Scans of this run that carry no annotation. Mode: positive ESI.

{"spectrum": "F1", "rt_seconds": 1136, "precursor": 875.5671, "Mz": [875.5692, 595.3289, 667.3515], "h": [100, 1, 1]}

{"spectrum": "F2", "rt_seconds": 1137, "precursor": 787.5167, "Mz": [787.5176, 507.2770], "h": [100, 1]}

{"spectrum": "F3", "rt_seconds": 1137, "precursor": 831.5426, "Mz": [831.5431, 551.3022, 623.3249], "h": [100, 1, 1]}

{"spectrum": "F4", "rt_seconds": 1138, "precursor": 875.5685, "Mz": [875.5690, 595.3295, 667.3502], "h": [100, 1, 1]}

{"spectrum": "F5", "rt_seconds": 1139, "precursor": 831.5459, "Mz": [831.5430, 551.3029], "h": [100, 1]}

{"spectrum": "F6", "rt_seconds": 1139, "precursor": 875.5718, "Mz": [875.5690, 595.3291], "h": [100, 1]}

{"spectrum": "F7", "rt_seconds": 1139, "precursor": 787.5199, "Mz": [787.5176, 507.2769], "h": [100, 1]}

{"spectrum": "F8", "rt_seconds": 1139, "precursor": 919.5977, "Mz": [919.5959, 639.3560, 711.3796, 640.3618], "h": [100, 1, 1, 1]}

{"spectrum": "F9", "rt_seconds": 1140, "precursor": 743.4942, "Mz": [743.4909, 195.0038, 332.2257], "h": [100, 1, 1]}

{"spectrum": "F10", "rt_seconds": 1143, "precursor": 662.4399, "Mz": [662.4396, 125.9357, 394.2001], "h": [100, 4, 2]}

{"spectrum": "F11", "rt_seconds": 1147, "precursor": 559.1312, "Mz": [559.1309, 559.3454], "h": [100, 47]}

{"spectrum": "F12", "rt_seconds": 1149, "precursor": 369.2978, "Mz": [369.2975, 73.0464, 266.9990, 285.0092], "h": [100, 10, 8, 5]}

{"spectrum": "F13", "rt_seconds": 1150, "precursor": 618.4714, "Mz": [332.2253, 250.2528, 333.2287, 82.0650, 251.2558, 600.4645, 150.0219, 334.2242, 96.0808, 582.4535, 79.0541, 69.0699, 93.0699, 601.4688, 81.0697, 83.0854, 95.0856, 268.2629], "h": [100, 47, 20, 10, 8, 7, 6, 5, 4, 3, 3, 3, 3, 3, 2, 2, 2, 2]}

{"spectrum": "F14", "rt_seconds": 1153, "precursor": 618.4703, "Mz": [332.2254, 250.2529, 333.2285, 82.0648, 251.2558, 600.4642, 150.0220, 334.2237, 96.0809, 582.4547, 79.0540, 69.0696, 93.0698, 81.0696, 601.4680, 83.0855, 95.0852], "h": [100, 46, 20, 11, 8, 6, 5, 4, 4, 3, 3, 3, 3, 2, 2, 2, 2]}

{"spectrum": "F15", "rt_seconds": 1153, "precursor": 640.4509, "Mz": [542.4896, 354.2071, 622.4460, 543.4927, 623.4489, 250.2527, 308.2555, 540.4749, 355.2107, 309.2402, 82.0649, 544.4954, 316.2612, 558.4858, 624.4511, 251.2555, 396.2177, 541.4777, 290.2454, 274.2496, 524.4786, 559.4884, 640.4576, 79.0540], "h": [100, 37, 37, 36, 18, 16, 9, 9, 8, 7, 6, 6, 5, 4, 4, 4, 3, 3, 2, 2, 2, 2, 2, 2]}

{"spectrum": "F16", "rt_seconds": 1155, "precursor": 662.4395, "Mz": [662.4388, 125.9354, 394.1987, 62.9816], "h": [100, 5, 2, 2]}

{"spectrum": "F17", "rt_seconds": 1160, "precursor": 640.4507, "Mz": [542.4896, 354.2073, 622.4463, 543.4924, 250.2531, 623.4490, 308.2560, 355.2101, 82.0650, 540.4735, 309.2398, 544.4970, 316.2613, 558.4852, 251.2558, 624.4482, 396.2167, 274.2513, 96.0809, 559.4858, 541.4773, 524.4797], "h": [100, 45, 41, 39, 18, 15, 10, 8, 7, 7, 6, 6, 5, 5, 4, 4, 3, 2, 2, 2, 2, 2]}

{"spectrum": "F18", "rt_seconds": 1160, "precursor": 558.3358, "Mz": [558.3371, 557.3630], "h": [100, 5]}

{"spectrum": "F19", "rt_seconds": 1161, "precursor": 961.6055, "Mz": [961.6049], "h": [100]}

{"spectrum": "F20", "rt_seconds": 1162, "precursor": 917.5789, "Mz": [917.5784], "h": [100]}

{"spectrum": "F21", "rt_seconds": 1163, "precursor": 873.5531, "Mz": [873.5529], "h": [100]}

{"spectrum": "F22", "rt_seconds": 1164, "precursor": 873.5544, "Mz": [873.5529], "h": [100]}

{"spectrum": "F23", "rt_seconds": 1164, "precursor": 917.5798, "Mz": [917.5797], "h": [100]}

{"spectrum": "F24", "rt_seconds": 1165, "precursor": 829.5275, "Mz": [829.5275], "h": [100]}

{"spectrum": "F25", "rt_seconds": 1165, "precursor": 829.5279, "Mz": [829.5279], "h": [100]}

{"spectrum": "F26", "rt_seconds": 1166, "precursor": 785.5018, "Mz": [785.5020], "h": [100]}

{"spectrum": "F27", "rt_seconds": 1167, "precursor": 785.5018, "Mz": [785.5016, 184.0732], "h": [100, 6]}

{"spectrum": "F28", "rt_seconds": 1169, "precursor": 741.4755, "Mz": [741.4740, 195.0027, 332.2268, 122.0816, 124.0865, 333.2276], "h": [100, 17, 14, 12, 7, 6]}

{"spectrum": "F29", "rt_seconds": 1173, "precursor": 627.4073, "Mz": [627.4069, 610.4482], "h": [100, 4]}

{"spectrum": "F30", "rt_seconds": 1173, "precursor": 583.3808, "Mz": [583.3807, 319.1350], "h": [100, 4]}

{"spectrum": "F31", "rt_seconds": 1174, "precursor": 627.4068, "Mz": [627.4059, 625.8937], "h": [100, 4]}

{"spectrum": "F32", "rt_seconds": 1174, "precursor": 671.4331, "Mz": [671.4327, 670.4520, 670.9603], "h": [100, 8, 5]}

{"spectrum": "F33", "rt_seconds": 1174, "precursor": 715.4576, "Mz": [715.4596, 713.4810], "h": [100, 12]}

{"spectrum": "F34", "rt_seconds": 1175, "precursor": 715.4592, "Mz": [715.4582, 713.4790], "h": [100, 21]}

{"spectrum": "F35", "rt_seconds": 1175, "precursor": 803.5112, "Mz": [803.5120, 184.0724, 801.5287], "h": [100, 17, 8]}

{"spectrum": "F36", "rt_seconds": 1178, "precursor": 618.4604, "Mz": [332.2251, 250.2526, 333.2283, 82.0648, 251.2558, 600.4644, 150.0217, 334.2237, 96.0807, 582.4537, 79.0540, 601.4681, 268.2633, 83.0853, 93.0698, 69.0696, 81.0695], "h": [100, 46, 19, 10, 8, 6, 5, 5, 3, 3, 3, 2, 2, 2, 2, 2, 2]}

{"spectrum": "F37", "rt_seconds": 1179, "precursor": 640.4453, "Mz": [542.4906, 354.2076, 622.4472, 543.4945, 250.2530, 623.4504, 308.2561, 540.4745, 82.0652, 544.4972, 355.2112, 309.2403, 316.2609, 558.4855, 624.4496, 396.2169, 251.2560, 524.4786, 96.0809, 274.2499, 356.2050, 541.4786, 640.4548, 272.2357], "h": [100, 45, 42, 40, 20, 14, 12, 8, 8, 8, 7, 7, 6, 5, 4, 3, 3, 3, 2, 2, 2, 2, 2, 2]}

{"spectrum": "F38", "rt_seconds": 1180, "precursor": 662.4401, "Mz": [662.4402, 125.9361, 394.1992, 62.9816], "h": [100, 5, 2, 1]}

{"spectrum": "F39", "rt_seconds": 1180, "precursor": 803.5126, "Mz": [803.5129, 184.0724], "h": [100, 13]}

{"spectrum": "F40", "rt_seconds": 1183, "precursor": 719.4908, "Mz": [719.4909, 717.4719, 549.4883], "h": [100, 1, 1]}

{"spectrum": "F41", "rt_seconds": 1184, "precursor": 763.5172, "Mz": [763.5175, 507.2774, 761.4925], "h": [100, 1, 1]}

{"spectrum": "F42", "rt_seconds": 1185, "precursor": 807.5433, "Mz": [807.5433, 551.3053], "h": [100, 1]}

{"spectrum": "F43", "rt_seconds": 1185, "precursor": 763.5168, "Mz": [763.5167], "h": [100]}

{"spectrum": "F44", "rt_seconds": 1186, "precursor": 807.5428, "Mz": [807.5435, 551.3030], "h": [100, 1]}

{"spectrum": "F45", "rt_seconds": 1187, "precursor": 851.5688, "Mz": [851.5685, 595.3289], "h": [100, 1]}

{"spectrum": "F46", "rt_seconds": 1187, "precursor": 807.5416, "Mz": [807.5428, 551.3028], "h": [100, 1]}

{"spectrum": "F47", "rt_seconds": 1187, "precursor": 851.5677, "Mz": [851.5686, 595.3281], "h": [100, 1]}

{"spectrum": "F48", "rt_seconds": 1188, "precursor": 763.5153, "Mz": [763.5164, 507.2770], "h": [100, 1]}

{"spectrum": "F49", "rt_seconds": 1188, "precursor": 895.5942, "Mz": [895.5950, 639.3552], "h": [100, 1]}

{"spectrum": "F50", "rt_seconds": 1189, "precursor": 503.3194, "Mz": [503.3190, 283.2635, 284.2666, 89.0601], "h": [100, 5, 1, 1]}

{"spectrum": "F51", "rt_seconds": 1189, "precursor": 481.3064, "Mz": [481.3057, 283.2634, 284.2666, 89.0600, 133.0859], "h": [100, 4, 1, 1, 1]}

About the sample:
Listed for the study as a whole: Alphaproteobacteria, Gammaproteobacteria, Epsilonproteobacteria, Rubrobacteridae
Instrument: maXis
Study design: Sixty difficult-to-grow marine and terrestrial bacterial strains from four phyla were cultivated and their intracellular metabolomes profiled by LC-MS/MS. The aim was to compare metabolic potential across strains and phyla and pre-select promising producers of novel natural products. The design has one extract per strain and no treatment groups.
Sample: extract: acetone extract of biomass; method: C18 reversed phase, positive ESI, maXis QToF; material: bacterial cells
Data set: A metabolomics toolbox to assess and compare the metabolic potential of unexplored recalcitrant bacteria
